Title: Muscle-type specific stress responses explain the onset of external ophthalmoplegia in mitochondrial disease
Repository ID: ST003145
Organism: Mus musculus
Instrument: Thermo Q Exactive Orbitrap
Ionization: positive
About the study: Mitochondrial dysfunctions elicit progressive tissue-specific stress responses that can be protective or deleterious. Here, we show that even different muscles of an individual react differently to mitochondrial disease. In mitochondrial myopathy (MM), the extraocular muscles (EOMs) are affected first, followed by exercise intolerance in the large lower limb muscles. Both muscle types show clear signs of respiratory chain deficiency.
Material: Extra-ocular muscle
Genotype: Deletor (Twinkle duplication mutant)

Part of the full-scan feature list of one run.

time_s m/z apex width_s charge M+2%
621 247.129 9.3e4 12 - -
621 258.181 8.3e4 11 - -
622 120.071 2.3e5 7 - -
622 345.188 1.8e5 8 - -
622 288.192 1.6e5 11 - -
623 401.215 2.5e5 15 - -
623 118.083 1.4e5 7 - -
623 441.155 1.0e5 11 - -
624 82.053 1.1e6 26 - -
624 260.172 4.3e5 12 - -
624 246.022 4.0e5 12 - -
624 97.040 3.4e5 51 - -
624 233.113 3.3e5 10 - -
624 589.297 2.8e5 13 - -
624 370.095 2.5e5 8 - -
624 161.092 2.3e5 14 - -
624 138.600 2.1e5 14 - -
624 174.149 1.5e5 25 - -
624 196.170 1.1e5 9 - -
624 223.092 9.5e4 7 - -
624 120.101 9.4e4 22 - -
625 144.982 1.2e6 35 1 45
625 495.109 1.1e6 9 1 16
625 620.124 4.9e5 12 - -
625 146.081 3.2e5 16 - -
625 230.044 3.2e5 9 - -
625 332.146 2.6e5 7 - -
625 299.258 1.2e5 30 - -
625 284.066 1.1e5 6 - -
625 313.176 9.6e4 28 - -
625 173.092 8.9e4 8 - -
627 170.058 8.4e5 9 - -
627 330.010 3.1e5 9 - -
628 206.048 1.2e6 9 - -
628 314.032 1.5e5 9 - -
629 559.157 2.3e5 9 - -
629 745.137 1.9e5 9 - -
629 156.077 1.6e5 16 - -
630 345.078 3.7e5 5 - -
630 124.087 3.7e5 31 - -
630 331.166 3.3e5 8 - -
630 126.013 3.1e5 7 - -
631 104.107 6.8e5 6 - -
631 126.031 5.4e5 13 - -
631 129.066 2.5e5 9 - -
632 126.014 1.1e6 21 - -
632 251.050 6.6e5 9 - -
632 86.096 5.0e5 9 - -
632 171.080 3.5e5 6 - -
633 251.026 7.6e5 15 - -
633 125.983 6.3e5 12 - -
633 126.007 5.8e5 10 - -
633 80.964 5.0e5 15 - -
633 635.095 4.5e5 13 - -
633 258.150 4.5e5 10 - -
635 257.997 7.2e5 10 - -
635 258.136 7.1e5 13 - -
635 644.107 6.5e5 14 - -
635 258.080 5.6e5 8 - -
635 362.083 2.7e5 10 - -
635 138.066 2.6e5 47 - -
636 751.094 1.9e6 16 1 34
636 634.593 1.3e6 13 1 -
636 251.023 8.6e5 16 - -
636 126.030 8.1e5 19 - -
636 437.067 8.0e5 15 - -
636 454.094 7.6e5 16 - -
636 98.984 6.0e5 8 - -
636 262.103 5.3e5 10 - -
636 630.072 3.5e5 9 - -
636 69.562 3.0e5 10 - -
637 125.000 2.1e6 13 - -
637 697.100 1.2e6 14 - -
637 295.026 1.2e6 19 - -
637 58.065 1.2e6 13 - -
637 508.139 8.9e5 9 - -
637 55.673 8.2e5 17 - -
637 736.122 5.0e5 8 - -
637 420.041 4.8e5 14 - -
637 69.563 4.7e5 15 - -
637 195.123 4.7e5 51 - -
637 247.140 4.4e5 12 - -
637 697.600 4.1e5 10 - -
637 57.565 4.1e5 14 - -
637 59.073 3.8e5 16 - -
637 505.057 3.1e5 8 - -
637 64.969 3.1e5 15 - -
637 688.586 2.9e5 10 - -
637 240.100 2.2e5 14 - -
638 768.121 1.7e6 12 - -
638 284.107 1.4e6 14 - -
638 562.082 1.0e6 15 - -
638 64.526 1.0e6 12 - -
638 698.099 9.7e5 14 - -
638 687.096 4.7e5 12 - -
638 58.064 4.5e5 13 - -
638 636.094 4.2e5 6 - -
638 59.072 3.9e5 7 - -
638 257.670 3.8e5 8 - -
639 258.128 1.8e6 12 - -
639 104.107 1.5e6 10 - -
639 769.120 1.4e6 10 1 -
639 633.154 6.2e5 14 - -
639 769.620 5.2e5 10 2 -
639 383.124 3.9e5 10 - -
639 258.550 2.7e5 8 - -
640 126.028 1.8e6 16 - -
640 145.044 1.1e6 21 - -
640 645.103 8.4e5 13 - -
640 136.022 6.7e5 70 - -
640 255.145 5.3e5 8 - -
640 515.212 5.3e5 7 - -
642 252.034 1.3e6 10 - -
642 705.613 1.1e6 10 - -
642 394.079 5.7e5 15 - -
643 715.126 6.4e5 7 - -
643 55.672 4.5e5 14 - -
644 126.059 8.0e5 17 - -
645 57.045 1.2e6 8 - -
646 590.113 1.9e6 6 - -
647 632.135 2.0e6 8 - -
647 382.105 1.3e6 7 - -
647 132.199 1.1e6 8 - -
647 343.164 8.9e5 12 - -
649 433.105 1.4e6 8 - -
650 69.045 7.1e5 10 - -
651 135.084 9.3e5 28 - -
651 528.175 7.6e5 14 - -
652 439.160 2.2e6 10 - -
652 520.233 2.2e6 9 - -
653 644.244 1.9e6 9 - -
654 57.045 2.1e6 14 - -
654 388.160 1.7e6 13 - -
657 361.165 1.9e6 14 - -
657 540.284 1.3e6 7 - -
657 326.108 9.5e5 16 - -
657 534.229 8.0e5 8 - -
658 115.050 1.0e6 12 - -
660 101.071 1.6e6 10 - -
660 186.106 1.0e6 22 - -
660 87.055 8.6e5 22 - -
661 191.066 1.1e6 9 - -
661 293.146 7.5e5 8 - -
661 69.045 4.5e5 7 - -
662 171.076 1.9e6 8 - -
662 343.164 1.4e6 12 - -
664 129.066 1.6e6 14 - -
664 128.018 1.3e6 14 - -
664 273.075 1.2e6 8 - -
667 120.066 7.3e5 38 - -
668 116.107 6.3e5 68 - -
668 58.065 5.1e5 28 - -
669 384.115 9.8e5 12 - -
669 97.040 3.9e5 16 - -
671 72.081 6.5e5 489 - -
672 139.018 1.1e6 47 - -
672 367.139 1.0e6 5 - -
672 245.113 5.6e5 12 - -
673 132.033 7.8e5 10 - -
673 204.087 7.0e5 8 - -
673 97.991 5.8e5 58 - -
673 194.118 5.3e5 89 - -
673 102.091 4.7e5 43 - -
673 114.091 3.3e5 13 - -
674 319.120 1.1e6 12 - -
674 115.070 3.5e5 10 - -
675 271.104 2.0e6 10 1 -
675 209.103 4.3e5 10 - -
676 133.083 2.1e6 9 - -
676 198.087 1.0e6 12 - -
676 148.097 8.6e5 49 - -
676 123.040 7.2e5 63 - -
676 164.067 3.7e5 50 - -
676 399.128 3.2e5 12 - -
678 84.044 1.9e6 12 - -
678 181.108 1.1e6 9 - -
678 228.111 7.1e5 8 - -
678 198.053 6.4e5 10 - -
678 144.065 5.2e5 8 - -
678 56.050 4.9e5 8 - -
678 172.116 2.8e5 22 - -
679 132.239 4.7e5 6 - -
679 241.155 3.7e5 7 - -
679 62.229 2.5e5 9 - -
680 88.076 7.5e5 15 - -
680 315.158 6.1e5 14 - -
680 75.100 5.1e5 68 - -
680 116.034 4.8e5 13 - -
680 82.065 3.4e5 12 - -
681 88.039 1.3e6 13 - -
681 128.071 8.0e5 13 - -
681 105.068 4.6e5 10 - -
681 104.075 4.6e5 10 - -
681 104.043 2.4e5 7 - -
681 195.088 1.9e5 28 - -
681 84.064 1.7e5 84 - -
682 132.118 1.1e6 10 - -
682 104.074 8.8e5 9 - -
682 132.101 8.1e5 5 - -
682 245.061 4.9e5 10 - -
